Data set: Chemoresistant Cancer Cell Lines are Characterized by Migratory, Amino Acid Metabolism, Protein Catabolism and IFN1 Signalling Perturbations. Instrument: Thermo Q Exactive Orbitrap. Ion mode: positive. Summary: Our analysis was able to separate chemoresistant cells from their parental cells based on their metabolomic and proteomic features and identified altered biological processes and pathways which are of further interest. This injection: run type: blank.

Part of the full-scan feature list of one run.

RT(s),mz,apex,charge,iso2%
1164,133.9598,3.9e5,-,-
1164,414.7812,3.4e5,-,-
1165,122.9802,3.9e5,-,-
1165,153.8594,3.5e5,-,-
1165,178.0861,3.3e5,-,-
1166,599.4015,1.3e6,-,-
1166,343.3060,3.9e5,-,-
1167,335.8091,2.5e5,-,-
1169,145.0305,8.2e5,-,-
1169,462.3502,3.9e5,-,-
1169,194.8940,2.2e5,-,-
1170,147.0291,3.6e5,-,-
1170,215.0944,2.4e5,-,-
1171,360.7392,3.2e5,-,-
1172,100.1121,4.2e5,-,-
1172,131.1179,3.1e5,-,-
1172,151.0967,2.9e5,-,-
1172,282.8398,2.8e5,-,-
1172,85.0639,2.8e5,-,-
1173,145.8690,3.1e5,-,-
1173,103.9509,2.6e5,-,-
1175,349.2646,1.3e6,-,-
1175,387.2486,8.7e5,-,-
1175,177.1277,3.3e5,-,-
1176,147.0033,9.8e5,-,-
1176,144.9569,8.8e5,-,-
1176,233.8753,2.8e5,-,-
1177,144.1033,2.7e5,-,-
1177,140.9173,2.3e5,-,-
1178,118.0824,2.8e5,-,-
1181,460.7707,5.1e5,-,-
1182,388.2532,3.6e5,-,-
1182,331.8128,2.8e5,-,-
1183,354.7809,2.2e5,-,-
1184,194.0846,2.6e5,-,-
1184,272.2333,2.5e5,-,-
1185,146.9999,7.7e5,-,-
1185,225.1315,4.5e5,-,-
1185,340.3274,3.6e5,-,-
1185,472.3221,3.2e5,-,-
1185,383.2176,3.0e5,-,-
1186,258.1102,2.6e5,-,-
1187,146.9595,8.7e5,-,-
1187,349.7662,6.5e5,-,-
1187,145.0273,8.9e5,-,-
1187,250.1184,3.8e5,-,-
1187,139.0502,2.6e5,-,-
1188,144.9384,7.8e5,-,-
1188,146.9644,5.8e5,-,-
1188,289.0969,2.4e5,-,-
1189,146.9353,3.8e5,-,-
1189,103.9502,2.4e5,-,-
1190,88.0757,4.2e5,-,-
1190,122.9804,4.1e5,-,-
1190,462.3504,3.4e5,-,-
1190,213.1777,3.3e5,-,-
1190,232.1906,3.3e5,-,-
1190,298.8476,2.2e5,-,-
1192,146.9962,9.1e5,-,-
1192,222.1124,3.4e5,-,-
1192,102.0914,1.7e5,-,-
1193,300.2042,5.8e5,-,-
1193,285.2413,2.3e5,-,-
1194,223.0965,2.5e5,-,-
1196,131.1179,3.2e5,-,-
1196,214.8950,2.6e5,-,-
1196,340.1915,2.2e5,-,-
1197,340.3025,5.9e5,-,-
1197,600.4048,5.6e5,-,-
1197,274.8104,2.4e5,-,-
1197,177.1276,2.1e5,-,-
1198,194.8768,3.3e5,-,-
1200,139.0503,2.6e5,-,-
1201,282.8397,4.1e5,-,-
1201,217.1072,3.2e5,-,-
1201,114.0915,2.3e5,-,-
1202,227.6772,8.9e5,-,-
1202,702.4961,3.0e5,-,-
1204,344.8404,3.6e5,-,-
1204,372.2496,3.1e5,-,-
1204,422.7445,2.8e5,-,-
1204,151.0968,2.8e5,-,-
1204,355.2224,2.6e5,-,-
1204,606.7535,2.5e5,-,-
1205,100.1121,3.6e5,-,-
1206,200.8941,5.6e5,-,-
1206,340.3025,5.1e5,-,-
1206,352.2529,2.5e5,-,-
1206,698.5438,2.4e5,-,-
1206,232.1907,1.8e5,-,-
1206,188.1278,1.6e5,-,-
1207,145.0310,8.2e5,-,-
1207,146.9995,7.9e5,-,-
1207,340.3271,3.5e5,-,-
1207,332.1218,3.4e5,-,-
1207,340.2044,2.8e5,-,-
1207,214.8954,2.2e5,-,-
1208,146.9641,4.0e5,-,-
1208,186.1241,2.7e5,-,-
1208,103.9514,2.3e5,-,-
1208,258.8360,2.3e5,-,-
1209,89.1073,3.9e5,-,-
1209,92.0588,1.6e5,-,-
1210,145.0061,1.1e6,-,-
1210,266.8658,3.1e5,-,-
1210,146.0816,2.8e5,-,-
1211,246.8763,8.3e5,-,-
1211,145.0253,5.6e5,-,-
1211,100.1121,4.4e5,-,-
1211,343.3059,3.9e5,-,-
1211,194.0846,3.6e5,-,-
1211,324.8655,2.8e5,-,-
1211,383.2176,2.7e5,-,-
1211,147.0303,2.7e5,-,-
1211,258.1101,2.3e5,-,-
1211,105.9576,2.2e5,-,-
1212,213.1780,2.5e5,-,-
1213,175.1192,4.9e5,-,-
1214,146.9682,8.5e5,-,-
1214,217.0334,3.7e5,-,-
1214,400.2438,3.4e5,-,-
1214,331.8131,2.5e5,-,-
1214,395.2152,2.2e5,-,-
1214,122.9694,2.1e5,-,-
1214,124.9560,2.0e5,-,-
1215,178.9032,3.5e5,-,-
1216,245.1859,2.7e5,-,-
1216,177.1278,2.6e5,-,-
1217,100.1122,3.7e5,-,-
1217,165.9829,2.0e5,-,-
1218,226.9128,2.5e5,-,-
1218,340.3156,2.4e5,-,-
1218,92.0584,2.2e5,-,-
1218,300.8445,1.9e5,-,-
1219,335.8095,3.6e5,-,-
1219,144.9559,2.9e5,-,-
1219,340.0945,1.6e5,-,-
1220,146.9639,4.7e5,-,-
1220,103.9505,2.2e5,-,-
1220,462.8494,1.7e5,-,-
1220,103.9514,1.6e5,-,-
1221,218.8952,3.1e5,-,-
1221,221.0346,2.5e5,-,-
1222,331.2540,1.2e6,-,-
1222,184.9203,3.7e5,-,-
1222,128.0708,3.3e5,-,-
1222,89.0710,4.6e5,-,-
1222,250.8919,2.1e5,-,-
1223,144.9626,1.1e6,-,-
1223,215.0938,2.5e5,-,-
1223,130.1591,2.1e5,-,-
1224,375.2390,4.5e5,-,-
1224,90.0551,1.5e5,-,-
1225,413.2886,7.2e5,-,-
1226,144.9559,5.3e5,-,-
1226,129.9580,2.0e5,-,-
1227,102.0914,2.0e5,-,-
1228,146.9682,7.3e5,-,-
1228,147.0289,3.2e5,-,-
1228,180.9041,2.5e5,-,-
1228,146.0815,2.3e5,-,-
1228,422.7446,2.1e5,-,-
1229,282.8550,1.5e5,-,-
1230,89.1073,3.1e5,-,-
1231,137.9837,2.1e5,-,-
1231,383.2176,2.1e5,-,-
1232,285.8170,3.4e5,-,-
1232,400.2440,3.1e5,-,-
1232,340.1815,2.8e5,-,-
1232,106.9570,2.0e5,-,-
1232,145.0474,2.0e5,-,-
1232,186.1241,1.9e5,-,-
1233,226.9127,2.1e5,-,-
1233,215.0946,1.6e5,-,-
1234,160.9165,3.9e5,-,-
1234,122.9694,2.1e5,-,-
1234,232.1907,1.8e5,-,-
1234,113.0706,1.3e5,-,-
1235,217.1071,2.5e5,-,-
1235,214.8952,2.4e5,-,-
1235,144.9176,1.9e5,-,-
1235,144.9631,1.0e6,-,-
1235,144.9358,7.1e5,-,-
1235,324.8654,2.3e5,-,-
1235,417.7747,2.1e5,-,-
1235,288.2533,1.8e5,-,-
1236,202.9217,3.9e5,-,-
1236,289.0973,2.3e5,-,-
1236,227.1522,1.9e5,-,-
1236,372.2494,1.9e5,-,-
1237,153.8594,2.4e5,-,-
1238,213.1775,2.2e5,-,-
1240,138.0548,2.0e5,-,-
1240,268.1906,1.9e5,-,-
1241,165.9831,2.3e5,-,-
1242,171.1491,4.1e5,-,-
1242,262.8645,2.1e5,-,-
1242,268.8931,1.9e5,-,-
1242,184.9205,1.7e5,-,-
1243,97.9915,8.5e5,-,-
1243,130.0862,1.9e5,-,-
1244,472.3770,3.6e5,-,-
1244,332.1222,2.3e5,-,-
1244,224.9143,2.2e5,-,-
1244,289.0974,2.0e5,-,-
1244,119.0603,2.0e5,-,-
1244,170.1173,1.9e5,-,-
1244,373.2584,1.6e5,-,-
1245,462.3501,3.4e5,-,-
1245,212.0577,1.8e5,-,-
1246,113.0710,1.9e5,-,-
1246,103.9514,1.9e5,-,-
1247,146.9610,6.1e5,-,-
1247,342.2649,2.7e5,-,-
1247,300.2646,2.2e5,-,-
1247,186.1240,2.0e5,-,-
1248,166.9803,9.2e5,-,-
1248,146.9996,5.5e5,-,-
1249,144.9632,1.3e6,-,-
1249,146.9962,6.5e5,-,-
1249,340.3148,2.7e5,-,-
1249,335.8092,2.6e5,-,-
1249,362.2413,2.5e5,-,-
1249,266.8806,2.0e5,-,-
1249,139.0504,1.7e5,-,-
1249,180.9042,1.5e5,-,-
1250,215.0942,1.7e5,-,-
1250,324.8655,1.6e5,-,-
1251,456.3529,2.1e5,-,-
1252,226.8883,3.4e5,-,-
1252,234.1336,1.6e5,-,-
1253,289.0971,1.8e5,-,-
1254,145.0266,5.7e5,-,-
1254,340.3025,3.4e5,-,-
1254,262.8641,1.6e5,-,-
1255,129.9579,1.7e5,-,-
1257,145.0040,1.2e6,-,-
1257,147.0035,5.0e5,-,-
1257,146.9644,4.5e5,-,-
1257,147.0257,2.5e5,-,-
1257,114.0915,2.4e5,-,-
1257,335.8093,2.1e5,-,-
1257,146.0815,1.8e5,-,-
1257,105.9574,1.6e5,-,-
1258,146.9707,4.9e5,-,-
1258,268.8931,2.0e5,-,-
1258,383.2173,1.6e5,-,-
1258,138.0547,1.3e5,-,-
1258,239.1277,1.2e5,-,-
1259,118.0902,1.8e5,-,-
1261,144.9172,1.7e5,-,-
1261,144.1026,1.6e5,-,-
1261,161.9501,1.6e5,-,-
1262,400.2439,2.5e5,-,-
1262,240.8826,1.8e5,-,-
1262,217.0683,2.6e5,-,-
1262,162.9133,2.5e5,-,-
1262,456.3528,1.9e5,-,-
1262,187.8828,1.9e5,-,-
1263,162.9292,4.0e5,-,-
1264,268.1909,2.3e5,-,-
1264,92.0583,1.4e5,-,-
1264,164.0668,1.1e5,-,-
1265,100.1121,2.3e5,-,-
1265,340.1924,1.5e5,-,-
1266,96.9575,2.5e5,-,-
1266,151.8615,1.5e5,-,-
1266,239.9323,1.4e5,-,-
1267,212.1160,2.2e5,-,-
1268,362.2410,1.0e6,-,-
1268,168.9461,8.7e5,-,-
1268,395.2152,5.0e5,-,-
1268,392.2881,2.0e5,-,-
1268,419.0560,1.9e5,-,-
1268,159.1129,1.5e5,-,-
1269,146.9682,5.5e5,-,-
1269,189.8808,1.4e5,-,-
1270,168.1228,2.4e5,-,-
1270,139.0503,2.0e5,-,-
1270,372.2492,2.0e5,-,-
1270,102.0552,1.9e5,-,-
1270,224.9144,1.8e5,-,-
1270,92.0706,1.4e5,-,-
1271,97.9915,8.4e5,-,-
1271,418.2908,4.2e5,-,-
1271,146.9613,3.1e5,-,-
1271,262.8643,2.4e5,-,-
1271,324.8657,1.8e5,-,-
1271,122.9695,1.8e5,-,-
1271,332.1220,1.5e5,-,-
1272,145.0294,5.3e5,-,-
1273,164.9124,1.4e5,-,-
1273,289.0975,1.3e5,-,-
1274,284.8467,2.0e5,-,-
1274,226.9126,1.5e5,-,-
1275,213.9113,1.6e5,-,-
1276,90.0551,1.5e5,-,-
1277,146.9706,4.0e5,-,-
1277,186.1241,1.5e5,-,-
1277,264.8611,1.5e5,-,-
1277,144.9594,5.6e5,-,-
1277,146.9568,2.9e5,-,-
1277,352.2527,2.2e5,-,-
1277,198.9061,1.7e5,-,-
1277,198.9438,1.3e5,-,-
1277,266.8807,1.3e5,-,-
1277,203.1639,1.2e5,-,-
1279,123.0405,5.8e5,-,-
1279,335.8095,1.6e5,-,-
1280,164.0668,1.5e5,-,-
1280,180.9042,1.3e5,-,-
1281,97.9915,8.7e5,-,-
1281,245.1861,1.5e5,-,-
1281,103.9510,1.3e5,-,-
1282,145.0266,4.8e5,-,-
1282,146.9616,4.0e5,-,-
1282,222.1124,2.0e5,-,-
1282,119.0603,1.9e5,-,-
1282,244.9476,1.9e5,-,-
1282,92.0706,1.7e5,-,-
1282,163.9881,1.5e5,-,-
1283,300.2645,2.7e5,-,-
1283,158.1653,1.9e5,-,-
1284,146.9967,4.4e5,-,-
1284,276.1957,1.6e5,-,-
1285,144.9727,9.4e5,-,-
1285,340.3025,2.6e5,-,-
1285,130.9618,1.4e5,-,-
1285,106.9570,1.2e5,-,-
1286,100.1122,2.8e5,-,-
1286,262.9068,1.7e5,-,-
1287,240.8826,1.8e5,-,-
1287,285.8169,1.6e5,-,-
1287,340.3146,1.5e5,-,-
1287,357.2828,1.4e5,-,-
1288,145.0015,5.7e5,-,-
1289,102.0914,1.5e5,-,-
1289,131.9698,1.4e5,-,-
1289,335.8094,1.4e5,-,-
1289,119.0399,1.0e5,-,-
1289,260.1856,8.2e4,-,-
1290,300.8463,1.4e5,-,-
1290,113.0709,1.3e5,-,-
1290,419.0566,1.2e5,-,-
1291,100.1120,2.1e5,-,-
1292,322.8322,9.6e4,-,-
1293,146.9706,3.3e5,-,-
1293,392.2879,1.9e5,-,-
1293,198.9061,1.8e5,-,-
1293,105.9574,1.4e5,-,-
1293,201.9245,1.1e5,-,-
1293,172.1165,1.1e5,-,-
1293,146.9601,3.2e5,-,-
1293,222.8724,1.3e5,-,-
1294,145.0303,3.4e5,-,-
1294,144.9382,3.3e5,-,-
1294,146.9644,2.7e5,-,-
1294,147.0289,1.8e5,-,-
1294,331.8133,1.5e5,-,-
1294,212.1284,1.4e5,-,-
1294,151.8616,1.3e5,-,-
1294,285.2281,1.1e5,-,-
1294,203.0071,1.1e5,-,-
1294,228.8849,1.0e5,-,-
1295,144.9601,4.5e5,-,-
1295,343.1450,2.3e5,-,-
1295,224.9143,1.0e5,-,-
1296,272.2333,4.5e5,-,-
1296,158.1653,1.6e5,-,-
1296,252.1442,1.1e5,-,-
1296,168.9462,1.0e5,-,-
1296,161.9501,1.0e5,-,-
1297,146.9332,1.6e5,-,-
1297,90.0550,1.6e5,-,-
1297,383.2174,1.5e5,-,-
1298,139.0180,9.7e5,-,-
1299,97.9915,7.6e5,-,-
1299,498.4014,3.7e5,-,-
1299,462.3500,1.7e5,-,-
1299,166.0498,1.6e5,-,-
1299,171.1017,1.3e5,-,-
1299,432.2807,1.1e5,-,-
1300,92.0706,1.3e5,-,-
1300,218.1756,8.3e4,-,-
1301,100.1122,1.9e5,-,-
1301,147.0263,1.6e5,-,-
1301,212.0619,1.3e5,-,-
1301,227.1986,1.1e5,-,-
1302,145.0048,4.8e5,-,-
1303,144.1043,1.1e5,-,-
1303,245.9122,1.0e5,-,-
1303,111.0443,7.3e4,-,-
1303,250.1881,7.3e4,-,-
1304,164.9301,4.5e5,-,-
1304,335.8092,1.1e5,-,-
1304,264.8614,9.4e4,-,-
1306,239.1276,1.3e5,-,-
1306,147.0764,1.2e5,-,-
1306,146.0812,1.1e5,-,-
1306,179.1070,1.1e5,-,-
